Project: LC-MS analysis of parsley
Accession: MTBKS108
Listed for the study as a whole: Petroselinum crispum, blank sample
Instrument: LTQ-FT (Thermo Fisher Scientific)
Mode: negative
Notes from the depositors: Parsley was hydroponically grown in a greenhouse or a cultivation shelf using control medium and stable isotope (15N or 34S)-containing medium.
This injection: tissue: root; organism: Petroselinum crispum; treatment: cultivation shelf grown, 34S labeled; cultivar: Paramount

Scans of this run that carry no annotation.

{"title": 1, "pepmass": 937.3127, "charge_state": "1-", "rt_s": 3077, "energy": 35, "msms": [[742.328, 100], [741.257, 97], [920.287, 96], [566.276, 46], [890.122, 40], [915.639, 37], [788.502, 25], [547.313, 22], [842.482, 21], [894.399, 20], [878.443, 20], [805.724, 17], [551.613, 16], [746.255, 16], [719.050, 16], [890.748, 16], [665.272, 15], [908.320, 14]]}

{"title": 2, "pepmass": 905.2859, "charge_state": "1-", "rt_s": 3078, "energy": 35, "msms": [[875.369, 100], [876.325, 79], [517.240, 10], [887.352, 6], [547.264, 6], [888.331, 5], [518.332, 4], [709.293, 3], [858.241, 2]]}

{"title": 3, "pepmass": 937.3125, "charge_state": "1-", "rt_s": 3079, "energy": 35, "msms": [[741.190, 100], [919.117, 52], [547.356, 21], [889.460, 20], [893.399, 14], [795.388, 11], [739.305, 7], [565.328, 7], [892.568, 6], [812.625, 5], [711.508, 5], [491.325, 5], [768.923, 4], [789.325, 4], [413.485, 4], [907.546, 3], [341.326, 3], [901.152, 3]]}

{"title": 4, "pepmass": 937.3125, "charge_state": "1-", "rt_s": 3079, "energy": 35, "msms": [[742.348, 100], [741.506, 68], [920.365, 44], [548.319, 26], [740.583, 17], [890.193, 14], [810.497, 14], [894.355, 13], [547.364, 12], [774.878, 11], [415.712, 10], [919.433, 10], [566.460, 10], [870.316, 9], [712.504, 8], [908.277, 7], [913.936, 7], [628.241, 7]]}

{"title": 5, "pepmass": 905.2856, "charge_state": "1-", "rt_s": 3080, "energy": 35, "msms": [[875.377, 100], [876.341, 51], [517.277, 9], [887.330, 8], [547.281, 6], [888.433, 3], [709.279, 3], [518.380, 2]]}

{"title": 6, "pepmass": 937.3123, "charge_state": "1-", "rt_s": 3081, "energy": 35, "msms": [[742.333, 100], [741.420, 71], [920.071, 50], [890.305, 49], [566.178, 29], [565.546, 23], [894.419, 20], [518.442, 16], [916.416, 16], [796.292, 15], [415.115, 15], [740.383, 15], [548.291, 14], [808.214, 14], [547.208, 13], [544.961, 13], [822.235, 10], [818.212, 10]]}

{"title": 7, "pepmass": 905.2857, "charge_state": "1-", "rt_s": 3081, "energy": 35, "msms": [[875.373, 100], [876.365, 46], [517.226, 9], [547.250, 6], [887.299, 6], [709.237, 4], [888.314, 3]]}

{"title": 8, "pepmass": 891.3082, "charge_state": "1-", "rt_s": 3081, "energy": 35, "msms": [[695.362, 100], [873.218, 73], [515.181, 19], [582.312, 6], [618.163, 5], [337.194, 5], [371.195, 5], [846.336, 5], [533.010, 4], [847.424, 4], [762.403, 3], [413.187, 3], [842.669, 3], [843.357, 3], [545.286, 3], [485.074, 2], [455.112, 2]]}

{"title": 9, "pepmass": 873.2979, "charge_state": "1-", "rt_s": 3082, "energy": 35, "msms": [[600.257, 100], [744.323, 83], [855.295, 77], [566.247, 50], [272.116, 27], [308.062, 26], [564.335, 24], [854.496, 18], [743.565, 16], [306.140, 15], [599.475, 14], [829.337, 11], [582.227, 9], [520.300, 8], [598.332, 7], [254.121, 7], [726.411, 7], [828.340, 6]]}

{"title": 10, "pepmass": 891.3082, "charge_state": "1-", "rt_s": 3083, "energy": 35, "msms": [[695.238, 100], [873.109, 74], [515.242, 16], [843.014, 9], [533.257, 5], [582.336, 5], [846.394, 5], [762.429, 5], [847.504, 4], [337.114, 4], [371.285, 4], [618.165, 4], [308.230, 3], [455.139, 2], [545.400, 2]]}

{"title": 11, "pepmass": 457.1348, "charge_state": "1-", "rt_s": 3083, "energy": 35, "msms": [[397.371, 100], [413.257, 46], [439.170, 33], [361.140, 25], [411.029, 18], [371.055, 13], [299.336, 10], [385.029, 10], [349.076, 10], [214.145, 8], [249.244, 8], [414.058, 7], [197.164, 7], [173.224, 6], [319.292, 6], [276.077, 6], [328.404, 5], [192.974, 5]]}

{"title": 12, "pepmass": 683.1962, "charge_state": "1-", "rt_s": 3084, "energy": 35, "msms": [[353.169, 100], [639.341, 73], [311.139, 66], [341.190, 40], [338.097, 18], [609.265, 17], [665.480, 13], [294.258, 12], [309.196, 9], [327.191, 8], [339.172, 7], [323.156, 7], [297.182, 6], [653.292, 5], [279.121, 4], [621.468, 3], [371.080, 3], [664.733, 3]]}

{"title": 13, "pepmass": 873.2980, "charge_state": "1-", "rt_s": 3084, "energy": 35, "msms": [[600.253, 100], [855.182, 94], [744.409, 85], [566.220, 57], [308.123, 37], [272.059, 30], [564.363, 25], [743.582, 19], [599.402, 19], [306.123, 15], [829.320, 14], [327.206, 9], [254.178, 9], [828.362, 7], [520.348, 7], [811.456, 7], [726.394, 6], [598.281, 6]]}

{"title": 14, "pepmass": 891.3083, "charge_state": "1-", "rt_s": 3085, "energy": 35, "msms": [[695.338, 100], [873.314, 58], [515.067, 18], [872.609, 9], [533.103, 9], [762.360, 8], [846.364, 7], [582.374, 6], [618.335, 6], [847.445, 6], [455.170, 5], [337.212, 5], [308.126, 5], [371.138, 5], [843.092, 4], [818.271, 4], [860.884, 4], [545.150, 3]]}

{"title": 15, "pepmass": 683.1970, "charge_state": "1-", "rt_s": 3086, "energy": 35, "msms": [[639.285, 100], [353.169, 88], [311.160, 45], [341.260, 33], [338.205, 19], [665.314, 14], [609.301, 10], [327.229, 8], [339.193, 8], [323.187, 7], [309.291, 6], [653.308, 5], [297.206, 5], [294.100, 5], [621.434, 4], [357.207, 3], [636.937, 3], [282.172, 3]]}

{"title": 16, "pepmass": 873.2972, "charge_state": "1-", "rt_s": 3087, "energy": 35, "msms": [[600.271, 100], [744.416, 67], [855.406, 62], [566.269, 47], [308.185, 32], [829.407, 24], [564.271, 23], [599.496, 23], [854.455, 21], [743.410, 20], [272.197, 19], [828.411, 9], [306.197, 9], [563.498, 8], [811.240, 8], [520.253, 6], [726.343, 6], [504.407, 5]]}

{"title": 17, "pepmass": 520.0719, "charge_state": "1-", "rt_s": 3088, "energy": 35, "msms": [[373.198, 100], [476.136, 88], [440.173, 58], [397.188, 42], [359.154, 35], [414.207, 14], [492.043, 10], [371.129, 9], [412.193, 5], [484.241, 4], [458.237, 4], [432.187, 4]]}

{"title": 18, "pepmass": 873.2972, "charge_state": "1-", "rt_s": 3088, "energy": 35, "msms": [[845.385, 100], [856.272, 58], [307.984, 51], [566.247, 49], [745.299, 47], [601.272, 44], [746.285, 38], [272.182, 38], [857.378, 37], [602.370, 24], [600.246, 22], [830.435, 21], [744.463, 18], [565.385, 16], [567.367, 13], [831.372, 11], [306.154, 9], [564.438, 7]]}

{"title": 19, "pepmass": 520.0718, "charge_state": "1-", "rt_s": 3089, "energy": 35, "msms": [[373.147, 100], [476.110, 95], [440.238, 62], [397.160, 48], [359.188, 37], [371.247, 14], [414.259, 13], [484.226, 9], [492.203, 9], [412.243, 5], [432.201, 3], [458.371, 3], [355.214, 2], [433.277, 2], [389.337, 2]]}

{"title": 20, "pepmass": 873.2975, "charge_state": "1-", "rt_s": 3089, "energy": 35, "msms": [[845.318, 100], [566.272, 46], [308.133, 35], [601.244, 32], [745.391, 31], [857.350, 26], [856.330, 26], [746.344, 23], [272.120, 22], [830.367, 19], [600.238, 16], [602.259, 15], [567.287, 13], [831.354, 10], [565.366, 10], [293.261, 8], [744.388, 7], [568.245, 6]]}

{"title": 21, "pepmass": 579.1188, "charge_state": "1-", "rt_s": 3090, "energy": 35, "msms": [[375.125, 100]]}

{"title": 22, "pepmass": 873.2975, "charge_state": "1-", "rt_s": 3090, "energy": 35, "msms": [[600.275, 100], [855.270, 62], [744.321, 52], [829.263, 37], [566.328, 27], [308.160, 22], [601.381, 21], [856.420, 20], [564.334, 19], [272.174, 16], [745.370, 15], [567.277, 6], [306.174, 6], [830.221, 6], [811.155, 6], [565.284, 5], [254.167, 5], [520.302, 5]]}

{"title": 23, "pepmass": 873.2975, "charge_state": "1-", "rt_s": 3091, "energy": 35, "msms": [[845.440, 100], [566.289, 40], [308.055, 37], [601.271, 32], [856.256, 30], [746.331, 28], [745.324, 25], [857.273, 22], [830.398, 20], [600.192, 15], [272.250, 15], [565.481, 14], [602.375, 11], [567.294, 8], [831.471, 8], [293.048, 7], [254.060, 7], [548.174, 6]]}

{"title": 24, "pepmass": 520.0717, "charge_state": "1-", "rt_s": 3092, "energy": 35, "msms": [[373.151, 100], [476.108, 88], [440.220, 51], [397.174, 42], [359.176, 27], [414.239, 14], [371.168, 10], [492.057, 8], [484.169, 6], [412.216, 6], [432.121, 2]]}

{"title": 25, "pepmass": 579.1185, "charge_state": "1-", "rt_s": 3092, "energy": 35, "msms": [[375.110, 100], [203.096, 2]]}

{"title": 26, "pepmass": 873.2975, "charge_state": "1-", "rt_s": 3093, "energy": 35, "msms": [[600.247, 100], [855.242, 63], [744.302, 55], [829.306, 47], [566.314, 30], [601.322, 23], [564.279, 21], [308.136, 18], [272.157, 18], [856.373, 18], [745.326, 17], [565.469, 8], [567.375, 8], [306.107, 6], [726.240, 6], [811.249, 6], [422.314, 6], [456.282, 6]]}

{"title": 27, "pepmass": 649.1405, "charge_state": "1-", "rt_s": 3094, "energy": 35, "msms": [[473.466, 100], [605.368, 74], [627.395, 64], [631.362, 49], [589.280, 43], [472.548, 34], [630.280, 18], [471.356, 13], [561.228, 13], [587.586, 13], [607.200, 13], [626.395, 11], [518.261, 11], [507.411, 10], [469.464, 9], [367.917, 9], [604.361, 7], [619.641, 7]]}

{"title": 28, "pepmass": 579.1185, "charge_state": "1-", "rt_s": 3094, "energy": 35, "msms": [[375.084, 100]]}

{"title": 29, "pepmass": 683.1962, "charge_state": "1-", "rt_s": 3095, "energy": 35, "msms": [[353.234, 100], [311.096, 64], [639.345, 62], [341.146, 40], [338.178, 19], [665.344, 16], [609.304, 14], [327.250, 10], [309.234, 9], [297.105, 9], [339.162, 9], [653.285, 8], [279.195, 7], [294.244, 6], [323.133, 6], [322.143, 5], [621.218, 3], [267.069, 2]]}

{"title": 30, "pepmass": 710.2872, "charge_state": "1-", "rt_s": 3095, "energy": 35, "msms": [[520.304, 100], [666.371, 78], [484.272, 11], [665.641, 9], [564.049, 7], [649.329, 7], [502.339, 5], [691.897, 5], [308.068, 4], [674.550, 3], [692.757, 2], [648.241, 2], [583.323, 2]]}

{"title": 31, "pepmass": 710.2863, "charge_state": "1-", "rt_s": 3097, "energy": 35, "msms": [[666.214, 100], [520.239, 91], [484.327, 9], [563.875, 7], [692.259, 7], [691.403, 7], [674.415, 5], [519.091, 4], [693.323, 3], [546.381, 2], [254.101, 2], [647.726, 2], [308.253, 2], [502.169, 2], [466.520, 2], [564.502, 2]]}

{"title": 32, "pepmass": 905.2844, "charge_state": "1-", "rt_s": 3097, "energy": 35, "msms": [[876.369, 100], [877.347, 42], [711.470, 11], [888.374, 7], [889.309, 7], [518.267, 5], [517.242, 4], [548.286, 3], [710.639, 2], [709.324, 2]]}

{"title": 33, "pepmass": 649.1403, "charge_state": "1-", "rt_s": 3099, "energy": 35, "msms": [[473.401, 100], [631.514, 38], [605.417, 33], [589.233, 24], [588.424, 14], [472.247, 9], [607.557, 9], [603.501, 8], [311.129, 6], [627.352, 5], [604.433, 5], [587.111, 4], [606.137, 4], [453.208, 4], [268.152, 4], [630.468, 4], [338.179, 3], [331.214, 3]]}

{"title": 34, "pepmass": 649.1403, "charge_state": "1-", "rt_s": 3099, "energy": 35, "msms": [[475.353, 100], [474.418, 77], [473.666, 71], [607.085, 61], [632.391, 47], [633.386, 45], [605.316, 39], [591.334, 26], [531.307, 24], [604.304, 21], [532.539, 20], [413.223, 19], [607.953, 18], [628.947, 16], [417.367, 16], [549.241, 15], [447.168, 13], [565.429, 13]]}

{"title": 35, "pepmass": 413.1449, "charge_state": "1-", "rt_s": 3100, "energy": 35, "msms": [[353.232, 100], [209.069, 96], [371.168, 52], [194.135, 14], [179.116, 7], [275.181, 5], [251.089, 3]]}

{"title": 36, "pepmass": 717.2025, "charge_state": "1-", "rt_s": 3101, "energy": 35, "msms": [[545.231, 100], [563.245, 84], [269.104, 34], [699.295, 10], [447.283, 6], [673.457, 5]]}

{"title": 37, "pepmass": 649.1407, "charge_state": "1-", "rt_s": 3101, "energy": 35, "msms": [[475.395, 100], [474.211, 68], [633.423, 60], [632.389, 43], [591.348, 23], [457.506, 22], [607.229, 20], [501.343, 18], [589.667, 18], [603.812, 14], [465.656, 14], [440.713, 11], [634.101, 11], [614.687, 10], [608.149, 10], [320.163, 9], [276.305, 8], [446.937, 8]]}

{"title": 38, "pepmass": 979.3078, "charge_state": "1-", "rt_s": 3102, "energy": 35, "msms": [[935.104, 100], [961.340, 71], [783.281, 26], [801.870, 25], [814.989, 25], [782.678, 24], [893.112, 23], [643.458, 21], [919.354, 17], [415.334, 17], [650.597, 17], [848.319, 16], [547.190, 15], [372.138, 14], [933.550, 14], [749.347, 12], [891.431, 12], [905.404, 11]]}

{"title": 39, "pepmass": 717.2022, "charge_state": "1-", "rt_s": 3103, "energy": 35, "msms": [[545.259, 100], [563.260, 88], [269.064, 34], [699.413, 10], [447.206, 6], [673.318, 6], [431.236, 2], [597.352, 2]]}

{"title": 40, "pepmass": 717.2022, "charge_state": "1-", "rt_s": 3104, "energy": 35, "msms": [[545.235, 100], [563.225, 94], [269.104, 45], [546.276, 32], [564.333, 30], [699.261, 9], [447.254, 8], [673.364, 6], [270.139, 5], [700.363, 3]]}

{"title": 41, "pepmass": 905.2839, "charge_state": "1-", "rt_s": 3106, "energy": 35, "msms": [[875.349, 100], [517.298, 8], [887.258, 7], [547.313, 4]]}

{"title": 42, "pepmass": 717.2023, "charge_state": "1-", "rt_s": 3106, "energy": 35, "msms": [[563.287, 100], [545.265, 96], [269.100, 38], [546.336, 32], [564.283, 30], [699.285, 8], [447.241, 7], [673.296, 7], [270.155, 5], [700.402, 4]]}

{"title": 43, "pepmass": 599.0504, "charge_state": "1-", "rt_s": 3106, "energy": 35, "msms": [[555.115, 100], [513.132, 49], [581.214, 5], [285.048, 3]]}

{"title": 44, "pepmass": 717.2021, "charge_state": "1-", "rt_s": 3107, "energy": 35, "msms": [[563.206, 100], [545.239, 99], [269.067, 39], [546.250, 27], [564.246, 27], [699.276, 8], [447.243, 8], [270.098, 6], [673.285, 4], [700.327, 3], [597.176, 2]]}

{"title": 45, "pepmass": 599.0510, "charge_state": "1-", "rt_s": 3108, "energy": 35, "msms": [[555.109, 100], [513.128, 56], [285.121, 5], [581.158, 5]]}

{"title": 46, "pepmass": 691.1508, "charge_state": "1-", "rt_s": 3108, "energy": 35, "msms": [[567.294, 100], [566.495, 37], [568.215, 25], [647.371, 23], [672.304, 17], [628.353, 15], [272.138, 13], [659.346, 10], [309.057, 9], [673.398, 9], [254.011, 8], [273.144, 7], [560.970, 7], [576.023, 6], [629.250, 6], [655.371, 6], [669.379, 5], [404.354, 5]]}

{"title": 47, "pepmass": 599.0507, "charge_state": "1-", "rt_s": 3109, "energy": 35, "msms": [[555.112, 100], [513.142, 55], [285.109, 5], [581.143, 5], [495.229, 2]]}

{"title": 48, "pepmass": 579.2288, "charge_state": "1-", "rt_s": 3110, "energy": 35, "msms": [[375.120, 100], [535.304, 12]]}

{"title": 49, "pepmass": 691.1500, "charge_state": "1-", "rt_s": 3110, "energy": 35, "msms": [[567.254, 100], [568.333, 33], [672.399, 26], [647.397, 25], [566.244, 21], [629.279, 17], [273.121, 17], [673.305, 17], [661.258, 14], [272.157, 13], [658.647, 12], [563.301, 11], [646.774, 9], [307.937, 9], [527.423, 8], [294.173, 7], [549.276, 7], [545.231, 6]]}

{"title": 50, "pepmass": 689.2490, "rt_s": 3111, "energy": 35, "msms": [[566.191, 100], [272.134, 19], [308.165, 10], [254.101, 6], [627.390, 4], [671.435, 4], [293.207, 4], [526.552, 3], [670.765, 3], [547.937, 3], [524.563, 2], [513.370, 2], [605.335, 2]]}

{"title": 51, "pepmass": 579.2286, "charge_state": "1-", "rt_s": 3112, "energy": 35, "msms": [[375.120, 100], [535.377, 28], [533.356, 4], [203.064, 3], [376.141, 2]]}

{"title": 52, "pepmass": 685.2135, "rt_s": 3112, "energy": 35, "msms": [[653.284, 100], [523.525, 81], [522.600, 25], [477.495, 12], [297.099, 11], [667.324, 10], [311.191, 9], [373.193, 8], [329.161, 5], [341.120, 4], [535.277, 3], [505.490, 3], [640.256, 2], [521.569, 2], [503.480, 2]]}

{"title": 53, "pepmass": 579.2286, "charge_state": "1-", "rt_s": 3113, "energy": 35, "msms": [[375.291, 100], [536.279, 78], [376.113, 69], [533.003, 10], [561.748, 10], [563.230, 9], [403.347, 8], [562.526, 7], [534.338, 7], [448.222, 6], [571.031, 6], [329.351, 5], [285.114, 5], [254.211, 5], [517.268, 4], [404.129, 4], [346.167, 4], [543.366, 4]]}

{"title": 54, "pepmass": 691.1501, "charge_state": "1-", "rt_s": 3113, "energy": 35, "msms": [[567.244, 100], [673.266, 34], [647.023, 25], [272.209, 15], [661.251, 11], [568.300, 11], [308.086, 9], [294.256, 9], [672.333, 8], [610.032, 8], [645.284, 7], [507.054, 7], [529.203, 5], [628.481, 5], [566.114, 5], [603.352, 5], [675.813, 5], [437.388, 4]]}

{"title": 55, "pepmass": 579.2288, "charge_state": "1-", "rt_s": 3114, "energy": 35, "msms": [[535.312, 100], [375.103, 19], [533.330, 7]]}

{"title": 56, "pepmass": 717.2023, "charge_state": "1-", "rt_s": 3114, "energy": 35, "msms": [[545.267, 100], [563.221, 46], [269.103, 40], [564.259, 28], [546.273, 21], [449.292, 9], [270.154, 6], [547.306, 5], [565.341, 5], [701.288, 4]]}

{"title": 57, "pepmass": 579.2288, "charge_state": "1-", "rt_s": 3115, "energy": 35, "msms": [[536.293, 100], [375.210, 48], [376.303, 37], [449.231, 11], [535.356, 10], [533.491, 9], [534.327, 9], [392.744, 8], [447.270, 8], [414.311, 7], [561.303, 6], [559.691, 6], [429.217, 6], [487.520, 6], [330.205, 6], [395.172, 6], [562.225, 5], [322.936, 5]]}

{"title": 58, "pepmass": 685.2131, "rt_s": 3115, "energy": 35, "msms": [[653.248, 100], [523.429, 50], [522.422, 11], [297.150, 10], [311.196, 10], [373.233, 10], [667.307, 9], [329.301, 5], [477.498, 5], [341.191, 4], [505.502, 4], [535.264, 3]]}

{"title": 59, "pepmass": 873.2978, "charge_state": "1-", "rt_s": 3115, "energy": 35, "msms": [[829.324, 100], [600.301, 79], [744.296, 61], [855.298, 54], [308.150, 47], [564.232, 21], [856.292, 19], [566.288, 18], [745.346, 17], [601.291, 17], [830.297, 14], [272.132, 13], [254.046, 8], [306.199, 7], [565.256, 6], [811.327, 5], [520.309, 5], [729.407, 4]]}

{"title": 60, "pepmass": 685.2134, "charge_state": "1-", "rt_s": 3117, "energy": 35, "msms": [[653.262, 100], [523.434, 32], [297.154, 10], [667.295, 9], [522.480, 8], [311.086, 8], [373.259, 7], [329.225, 6], [341.188, 4], [477.584, 4], [535.247, 3]]}

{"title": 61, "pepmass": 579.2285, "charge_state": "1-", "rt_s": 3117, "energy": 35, "msms": [[536.342, 100], [375.096, 54], [376.226, 31], [535.297, 15], [562.406, 10], [534.346, 9], [491.939, 9], [518.090, 9], [329.264, 8], [533.237, 8], [437.156, 6], [544.266, 5], [445.469, 4], [254.294, 4], [532.086, 4], [550.185, 4], [498.348, 3], [242.081, 3]]}

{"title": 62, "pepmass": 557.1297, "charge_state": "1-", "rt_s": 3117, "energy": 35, "msms": [[184.989, 100], [515.337, 22], [341.200, 9], [353.364, 8], [215.865, 8], [497.168, 7], [513.248, 6], [475.363, 5], [308.842, 5], [508.207, 5], [539.305, 4], [393.166, 4], [395.376, 4], [510.890, 3], [287.195, 3], [471.206, 3], [284.075, 3], [451.374, 3]]}

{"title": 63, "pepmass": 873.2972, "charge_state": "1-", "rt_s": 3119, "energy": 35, "msms": [[829.391, 100], [744.376, 30], [308.088, 27], [855.345, 22], [828.490, 21], [600.354, 21], [854.574, 9], [564.256, 9], [272.116, 7], [566.293, 6], [599.555, 4], [726.316, 4], [811.304, 4], [422.320, 3], [306.109, 3], [327.189, 2], [563.199, 2], [546.308, 2]]}

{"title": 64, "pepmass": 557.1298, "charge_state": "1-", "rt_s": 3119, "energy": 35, "msms": [[184.956, 100], [353.256, 10], [515.122, 9], [371.012, 8], [511.191, 5], [341.046, 4], [395.384, 3], [513.445, 3], [476.737, 3], [471.367, 3], [529.331, 3], [484.252, 2], [461.319, 2], [394.235, 2], [231.055, 2], [271.322, 2]]}

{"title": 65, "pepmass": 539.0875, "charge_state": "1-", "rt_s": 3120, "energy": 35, "msms": [[285.004, 100], [495.103, 23], [328.996, 4]]}

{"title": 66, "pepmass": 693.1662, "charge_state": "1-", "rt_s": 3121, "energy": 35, "msms": [[648.286, 100], [649.284, 71], [675.437, 55], [617.401, 46], [563.220, 35], [465.301, 32], [633.365, 31], [660.658, 31], [671.126, 30], [337.137, 28], [514.200, 25], [607.170, 25], [367.146, 20], [603.188, 18], [463.208, 18], [547.156, 17], [564.244, 16], [508.492, 15]]}

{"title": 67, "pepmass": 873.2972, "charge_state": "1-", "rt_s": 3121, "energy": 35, "msms": [[829.306, 100], [855.235, 20], [600.328, 20], [744.232, 18], [308.068, 17], [828.384, 17], [564.234, 7], [272.017, 6], [811.249, 5], [566.323, 4], [743.236, 4], [520.319, 3], [700.187, 3], [599.639, 3], [726.048, 3], [563.300, 3], [854.202, 3], [306.089, 3]]}

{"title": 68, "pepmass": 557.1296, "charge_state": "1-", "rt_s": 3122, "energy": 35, "msms": [[185.019, 100], [515.383, 13], [371.123, 9], [471.494, 7], [353.349, 7], [245.195, 5], [511.601, 5], [475.131, 3], [513.565, 3], [514.266, 2], [497.398, 2], [527.123, 2], [520.048, 2], [539.507, 2], [437.229, 2], [538.449, 2]]}

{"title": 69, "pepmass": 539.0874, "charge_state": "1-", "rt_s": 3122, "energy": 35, "msms": [[285.019, 100], [495.163, 23], [329.021, 4]]}

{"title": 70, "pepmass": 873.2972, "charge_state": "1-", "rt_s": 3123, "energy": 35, "msms": [[829.225, 100], [600.345, 20], [308.219, 16], [855.353, 12], [744.385, 9], [566.225, 7], [564.387, 6], [272.054, 3], [520.154, 3], [700.200, 3], [811.425, 3], [827.767, 2], [422.408, 2]]}

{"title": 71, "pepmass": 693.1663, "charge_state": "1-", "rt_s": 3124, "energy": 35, "msms": [[650.237, 100], [676.335, 99], [565.220, 31], [648.338, 27], [632.233, 20], [254.219, 19], [649.234, 15], [578.386, 14], [663.269, 13], [547.996, 12], [607.437, 11], [604.100, 11], [658.275, 10], [337.254, 10], [579.263, 8], [620.329, 8], [677.479, 8], [576.786, 7]]}

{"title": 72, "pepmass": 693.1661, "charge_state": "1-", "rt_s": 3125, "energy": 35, "msms": [[649.135, 100], [675.472, 12], [564.167, 10], [654.442, 9], [513.473, 7], [661.832, 6], [673.488, 5], [549.432, 5], [517.543, 5], [627.513, 4], [563.195, 4], [255.154, 4], [625.362, 4], [561.114, 4], [631.671, 4], [657.270, 4], [406.302, 4], [663.203, 4]]}

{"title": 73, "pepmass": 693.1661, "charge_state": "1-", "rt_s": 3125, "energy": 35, "msms": [[650.302, 100], [579.078, 55], [578.056, 48], [675.191, 43], [677.214, 42], [676.368, 41], [646.768, 34], [624.393, 23], [353.323, 22], [632.268, 21], [536.324, 20], [415.265, 20], [454.438, 18], [517.770, 16], [565.305, 14], [389.435, 14], [356.406, 13], [602.058, 13]]}

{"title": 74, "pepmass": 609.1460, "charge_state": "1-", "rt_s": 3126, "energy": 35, "msms": [[565.266, 100], [314.191, 44], [562.800, 35], [400.199, 34], [566.394, 33], [313.155, 32], [399.140, 31], [587.045, 30], [591.255, 27], [417.183, 25], [401.252, 21], [311.062, 20], [590.088, 16], [533.362, 16], [490.353, 14], [549.217, 14], [356.160, 13], [427.899, 12]]}
